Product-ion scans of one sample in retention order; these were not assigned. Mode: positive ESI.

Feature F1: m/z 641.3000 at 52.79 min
267.275   4910, 340.023   2009, 623.021   837, 624.259   10000

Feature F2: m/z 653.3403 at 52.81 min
183.212   409, 267.266   548, 277.332   666, 295.292   3457, 296.263   1801, 297.318   2368, 321.999   724, 323.094   566, 323.990   1903, 341.208   902, 369.363   861, 569.473   657, 597.494   1138, 608.566   434, 635.588   5127, 636.366   10000

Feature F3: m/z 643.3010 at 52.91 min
267.297   2925, 268.289   915, 269.317   1172, 340.015   559, 341.052   587, 342.004   1357, 626.195   10000

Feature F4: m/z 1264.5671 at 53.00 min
274.251   1214, 308.293   4214, 309.324   10000, 310.377   4858, 311.024   513, 333.260   1013, 335.263   624, 442.357   544, 511.358   586, 575.452   1107, 633.606   609, 638.490   864, 655.327   959, 732.623   806, 733.883   554, 737.856   625, 758.721   707, 782.648   4348, 783.573   4475, 876.807   668, 899.868   687, 941.230   694, 950.744   1306, 974.789   953, 996.457   681, 1062.062   566, 1108.727   670, 1109.480   579, 1122.421   1421, 1203.901   1009, 1207.655   1071, 1218.304   950, 1233.311   1022, 1246.002   2035, 1246.993   4976, 1248.007   3257

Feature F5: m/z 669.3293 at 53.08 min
139.108   418, 220.973   427, 255.224   5161, 256.309   1409, 277.235   1395, 295.263   6763, 312.358   616, 339.972   2042, 369.446   508, 403.488   504, 510.528   508, 514.956   465, 526.468   493, 544.494   5239, 545.554   10000, 549.620   403, 552.676   1011, 567.357   546, 571.633   500, 611.668   500, 613.507   1630, 633.647   1014, 650.749   1925, 651.709   8359, 652.391   9331, 660.462   451

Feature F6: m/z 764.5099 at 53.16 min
184.073   10000, 227.200   3030, 255.231   3167, 283.262   3132, 623.501   8477

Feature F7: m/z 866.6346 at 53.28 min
184.170   1786, 283.225   412, 524.727   654, 680.691   503, 681.763   10000, 734.734   485, 735.750   1410, 808.774   3550, 848.824   866

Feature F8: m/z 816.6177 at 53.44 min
184.079   730, 630.677   616, 631.653   10000, 675.612   1652, 758.737   1945

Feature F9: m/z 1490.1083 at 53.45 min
732.578   9072, 746.572   1307, 758.579   10000, 772.611   1387, 915.713   504, 941.677   562, 1431.086   510

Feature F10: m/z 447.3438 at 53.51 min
85.114   2159, 99.123   1821, 141.131   7642, 149.039   677, 289.128   10000, 307.186   3083

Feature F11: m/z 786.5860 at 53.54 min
124.999   745, 184.073   10000, 185.076   2157, 186.077   1016

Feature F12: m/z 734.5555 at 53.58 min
184.094   10000, 185.061   2710, 186.043   1028

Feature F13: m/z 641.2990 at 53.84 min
267.259   5322, 339.994   2092, 622.699   540, 624.174   10000

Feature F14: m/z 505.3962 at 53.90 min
165.155   825, 446.399   420, 447.466   813, 449.504   2575, 459.532   554, 487.503   10000, 488.544   1102

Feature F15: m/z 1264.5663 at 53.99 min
307.193   666, 334.226   1920, 347.131   734, 361.337   722, 381.448   604, 500.374   924, 503.595   1153, 557.712   1354, 609.344   1158, 664.257   903, 710.701   807, 721.779   670, 810.230   1635, 852.792   1387, 872.751   811, 876.066   1458, 955.844   1617, 957.827   1189, 967.792   829, 1061.731   5522, 1077.097   591, 1106.093   900, 1151.924   862, 1179.181   769, 1190.765   1034, 1194.292   1417, 1216.936   1488, 1218.174   732, 1219.423   2527, 1222.609   569, 1229.933   556, 1235.205   2976, 1239.881   2583, 1245.901   2158, 1247.128   10000, 1248.105   857

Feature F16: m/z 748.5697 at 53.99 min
184.072   10000, 185.076   2563, 186.077   1033, 748.570   453

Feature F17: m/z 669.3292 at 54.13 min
277.334   493, 295.209   6289, 311.271   521, 340.072   1840, 497.729   552, 525.478   577, 542.928   431, 552.785   866, 609.583   619, 613.464   2966, 624.528   547, 633.646   479, 650.180   1070, 650.825   2710, 651.795   9609, 652.410   10000, 660.485   687

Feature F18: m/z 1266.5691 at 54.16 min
309.260   6491, 310.195   3025, 353.407   5012, 395.191   1243, 441.371   2377, 508.545   3865, 665.497   1554, 680.406   1101, 707.711   5257, 743.588   1643, 747.704   1444, 756.580   1288, 770.525   1186, 784.681   6105, 785.681   7516, 800.147   947, 808.018   629, 832.556   1398, 847.470   2777, 868.395   3394, 914.110   3390, 936.761   761, 1080.174   3764, 1091.893   1080, 1137.056   1513, 1144.882   3483, 1153.303   7303, 1153.975   828, 1166.823   717, 1189.882   1639, 1219.173   1553, 1230.749   4047, 1240.563   1043, 1247.991   8682, 1248.995   10000, 1249.906   915

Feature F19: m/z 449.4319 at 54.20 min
85.090   1045, 109.108   714, 123.103   842, 137.130   968, 141.168   1976, 142.179   1240, 151.151   1058, 165.164   743, 169.134   935, 179.162   721, 183.134   972, 193.215   1040, 197.156   1128, 207.221   904, 221.251   914, 225.238   2181, 235.248   739, 239.198   2084, 249.273   756, 253.215   2007, 263.290   656, 267.232   2935, 281.247   2422, 289.279   911, 290.219   1769, 291.238   2457, 295.284   2455, 309.266   3606, 323.319   3196, 337.331   1943, 351.345   1766, 365.375   2917, 379.425   1775, 393.394   1571, 403.479   1719, 431.440   10000

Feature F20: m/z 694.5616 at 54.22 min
184.072   10000, 185.076   2739, 186.077   1168

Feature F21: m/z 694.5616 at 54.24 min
184.047   10000, 185.055   3464, 186.075   1332

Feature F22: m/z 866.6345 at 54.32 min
121.100   431, 184.072   10000, 207.996   728, 307.263   1192, 341.293   455, 681.580   1833, 683.542   587

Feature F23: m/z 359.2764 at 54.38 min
135.026   8784, 145.076   5254, 147.034   1331, 163.210   4646, 169.125   1010, 171.218   2927, 175.186   1136, 183.077   971, 185.149   1766, 186.022   2085, 191.171   3265, 199.246   1646, 201.162   4151, 213.140   3470, 219.184   1341, 225.206   1766, 231.066   951, 234.978   646, 247.192   4295, 249.245   828, 251.070   2496, 257.124   1350, 265.271   826, 285.302   1494, 287.292   2176, 289.335   3333, 301.186   1888, 303.302   6071, 308.960   1614, 311.687   954, 317.179   1694, 325.294   1139, 327.190   1552, 341.273   10000, 342.291   3227, 345.418   1227

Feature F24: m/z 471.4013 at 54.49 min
134.971   3511, 201.087   490, 247.107   2954, 359.211   10000

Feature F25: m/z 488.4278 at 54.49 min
359.291   400, 362.328   826, 430.428   441, 470.421   1154, 471.452   10000

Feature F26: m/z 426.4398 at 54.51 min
102.089   1848, 176.033   1505, 179.000   7318, 194.995   5946, 196.971   2079, 197.011   4421, 210.990   3968, 215.019   1796, 219.116   1670, 229.000   2408, 247.062   10000, 260.147   1747, 261.077   5303, 263.058   7398, 265.073   6117, 279.053   2267, 279.088   2977, 296.332   2171, 300.326   4629, 310.078   1862, 331.118   1783, 356.384   2630, 363.135   1795, 396.417   6361, 408.413   2562

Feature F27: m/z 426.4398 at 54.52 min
95.115   563, 156.131   704, 165.160   992, 179.060   2764, 181.152   441, 193.106   760, 195.074   2144, 208.174   498, 247.072   5571, 261.156   5044, 263.188   1923, 265.139   586, 277.190   1476, 279.111   1647, 282.304   1301, 300.313   2822, 310.727   451, 314.356   564, 320.393   692, 324.305   901, 329.255   8442, 330.390   613, 343.196   570, 345.187   1632, 347.148   1997, 368.296   773, 370.446   3281, 383.751   558, 394.485   610, 399.460   645, 408.477   10000, 409.422   8237

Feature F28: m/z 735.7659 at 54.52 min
124.999   529, 184.072   10000, 185.076   834, 186.077   440, 368.387   5762, 369.390   5601

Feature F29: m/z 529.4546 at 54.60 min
189.087   584, 217.227   2076, 220.198   738, 221.251   691, 403.451   448, 412.486   4126, 473.442   587, 493.451   488, 511.494   10000, 512.542   1449

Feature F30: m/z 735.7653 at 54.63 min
184.073   9380, 185.076   1510, 368.387   10000

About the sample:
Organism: Homo sapiens
MS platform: LTQ Orbitrap Velos
Sample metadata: method: lipidomics, positive mode, HSS T3 column, LTQ Orbitrap Velos; material: primary human microvascular endothelial cells; extract: MPLEx chloroform phase (lipids); treatment: icMERS-CoV infection; time: 12 h
Study: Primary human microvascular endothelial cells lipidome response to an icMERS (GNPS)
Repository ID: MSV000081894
